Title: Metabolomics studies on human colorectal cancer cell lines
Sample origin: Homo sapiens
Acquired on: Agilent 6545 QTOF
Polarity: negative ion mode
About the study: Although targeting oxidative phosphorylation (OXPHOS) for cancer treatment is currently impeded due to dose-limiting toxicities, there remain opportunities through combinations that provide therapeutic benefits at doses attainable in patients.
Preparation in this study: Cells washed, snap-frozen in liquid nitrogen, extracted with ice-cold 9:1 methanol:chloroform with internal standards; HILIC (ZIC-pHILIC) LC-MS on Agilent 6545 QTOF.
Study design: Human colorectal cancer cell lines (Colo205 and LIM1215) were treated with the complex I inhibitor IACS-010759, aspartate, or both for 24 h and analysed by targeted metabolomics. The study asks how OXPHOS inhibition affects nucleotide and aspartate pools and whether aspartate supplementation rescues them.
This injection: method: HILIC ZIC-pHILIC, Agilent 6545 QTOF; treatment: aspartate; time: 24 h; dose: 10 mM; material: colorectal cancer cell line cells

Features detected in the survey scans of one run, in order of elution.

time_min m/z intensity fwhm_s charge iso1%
30.25 99.926 2.8e3 18 - -
30.25 483.908 2.8e3 7 - -
30.25 516.570 2.5e3 17 - -
30.25 327.182 2.5e3 18 - -
30.25 474.844 2.5e3 7 - -
30.25 137.955 2.5e3 9 - -
30.26 331.001 1.2e4 16 - -
30.26 115.920 1.2e4 26 - -
30.26 86.000 1.1e4 83 - -
30.26 380.905 9.3e3 14 1 30
30.26 817.144 7.9e3 70 - -
30.26 329.093 7.2e3 95 1 25
30.26 255.252 6.3e3 81 - -
30.26 373.083 6.2e3 93 1 37
30.26 380.927 5.4e3 15 1 36
30.26 379.908 5.0e3 16 - -
30.26 483.883 4.8e3 16 - -
30.26 853.166 4.5e3 33 1 51
30.26 373.104 3.8e3 37 - -
30.26 622.825 3.7e3 11 1 64
30.26 500.840 3.7e3 9 - -
30.26 439.899 3.5e3 6 - -
30.26 329.114 3.4e3 24 - -
30.26 343.055 3.1e3 26 - -
30.26 209.028 3.1e3 12 - -
30.26 451.101 3.0e3 17 - -
30.26 395.868 2.7e3 7 - -
30.26 852.176 2.6e3 35 - -
30.26 621.825 2.6e3 11 - -
30.26 651.103 2.6e3 8 - -
30.26 398.062 2.5e3 6 - -
30.26 139.999 2.4e3 27 - -
30.27 484.880 7.6e3 22 - -
30.27 670.097 7.5e3 14 - -
30.27 128.021 6.2e3 49 - -
30.27 347.103 5.9e3 106 - -
30.27 708.094 5.1e3 67 2 62
30.27 391.093 4.3e3 88 - -
30.27 484.903 4.0e3 7 - -
30.27 100.946 3.6e3 24 - -
30.27 292.891 3.5e3 9 - -
30.27 259.921 3.2e3 45 - -
30.27 442.872 3.2e3 5 - -
30.27 616.088 3.1e3 10 - -
30.27 716.603 3.1e3 38 - -
30.27 599.098 2.8e3 55 2 58
30.27 372.098 2.8e3 60 - -
30.27 234.956 2.8e3 25 - -
30.27 298.156 2.7e3 18 - -
30.27 291.183 2.5e3 11 - -
30.28 444.996 9.4e3 9 - -
30.28 326.031 8.0e3 124 - -
30.28 100.934 6.8e3 16 - -
30.28 634.075 6.2e3 112 - -
30.28 544.846 6.2e3 11 1 43
30.28 451.078 5.7e3 104 1 34
30.28 283.283 5.5e3 100 - -
30.28 666.831 3.6e3 18 - -
30.28 376.033 3.1e3 8 - -
30.28 209.009 2.9e3 65 - -
30.28 692.826 2.7e3 37 - -
30.28 1034.143 2.4e3 14 1 85
30.29 1007.001 3.7e3 83 1 37
30.29 587.856 3.0e3 37 - -
30.29 362.895 2.6e3 30 - -
30.30 380.976 1.0e4 54 - -
30.30 135.970 5.3e3 14 - -
30.30 128.035 3.4e3 49 - -
30.30 135.985 2.4e3 21 - -
30.34 635.076 3.6e3 44 - -
30.35 297.172 3.3e3 26 - -
30.36 250.980 4.3e3 7 - -
30.39 254.001 2.5e3 3 - -
30.43 86.011 5.4e3 87 - -
30.44 250.975 4.1e3 37 - -
30.45 256.236 2.9e3 44 - -
30.47 391.097 2.6e3 7 - -
30.48 981.011 3.9e3 53 - -
30.51 1016.133 2.9e3 66 - -
30.53 346.935 2.7e3 38 - -
30.54 326.051 3.6e3 16 - -
30.55 498.977 3.4e3 5 - -
30.61 247.458 5.0e3 13 - -
30.61 469.944 3.1e3 93 - -
30.62 164.984 1.0e4 44 - -
30.63 807.990 3.1e3 120 - -
30.70 163.988 5.6e3 41 - -
30.71 237.142 5.4e3 34 - -
30.72 416.112 4.3e3 11 - -
30.73 794.950 6.1e3 79 - -
30.76 562.900 3.3e3 10 - -
30.77 329.114 3.5e3 25 - -
30.77 517.067 2.8e3 14 - -
30.78 326.051 3.6e3 19 - -
30.78 507.563 2.9e3 50 - -
30.78 433.091 2.7e3 26 - -
30.79 416.089 9.4e3 85 - -
30.79 581.959 2.5e3 76 - -
30.80 799.133 5.7e3 55 - -
30.81 603.960 6.1e3 119 - -
30.81 433.067 5.1e3 74 - -
30.81 293.176 4.4e3 43 - -
30.82 235.006 3.9e3 9 - -
30.82 258.924 2.9e3 7 - -
30.82 220.937 2.6e3 14 - -
30.85 224.020 3.1e3 72 - -
30.86 616.064 6.3e3 66 - -
30.86 828.989 3.2e3 124 - -
30.87 416.111 5.2e3 7 - -
30.87 164.003 3.2e3 43 - -
30.89 444.996 4.8e3 18 - -
30.90 418.098 7.9e3 9 - -
30.90 644.959 5.1e3 130 - -
30.90 281.000 4.2e3 7 - -
30.90 166.070 2.7e3 40 - -
30.94 87.007 3.9e3 28 - -
30.94 326.188 2.9e3 14 - -
30.95 844.946 4.6e3 41 - -
30.95 508.060 3.4e3 11 - -
30.95 800.134 3.1e3 53 - -
30.97 120.043 1.0e4 130 - -
30.97 434.123 5.0e3 8 - -
30.97 389.077 2.6e3 31 - -
31.00 262.988 4.2e3 46 - -
31.01 198.954 3.6e3 9 - -
31.01 245.004 3.4e3 34 - -
31.01 135.985 2.9e3 29 - -
31.83 417.070 2.6e3 7 - -
31.86 249.991 3.4e3 9 - -
31.93 234.003 4.6e3 9 - -
32.27 805.986 1.2e4 11 - -
32.27 119.036 1.2e4 6 - -
32.27 234.023 9.5e3 9 - -
32.27 190.015 8.6e3 5 - -
32.27 252.034 7.4e3 13 - -
32.27 799.130 5.3e3 7 1 55
32.27 146.025 5.2e3 10 - -
32.27 119.050 5.0e3 9 - -
32.27 616.063 4.8e3 7 - -
32.27 190.031 4.6e3 5 - -
32.27 94.981 3.9e3 17 - -
32.27 817.142 3.7e3 5 1 35
32.27 1169.973 3.5e3 17 1 24
32.27 434.098 3.4e3 5 - -
32.27 337.904 3.3e3 28 - -
32.27 86.000 3.0e3 2 - -
32.27 560.873 2.8e3 13 - -
32.27 416.088 2.6e3 11 - -
32.27 708.092 2.5e3 3 - -
32.27 329.092 2.5e3 7 - -
32.27 326.031 2.5e3 4 - -
32.27 508.062 2.5e3 3 - -
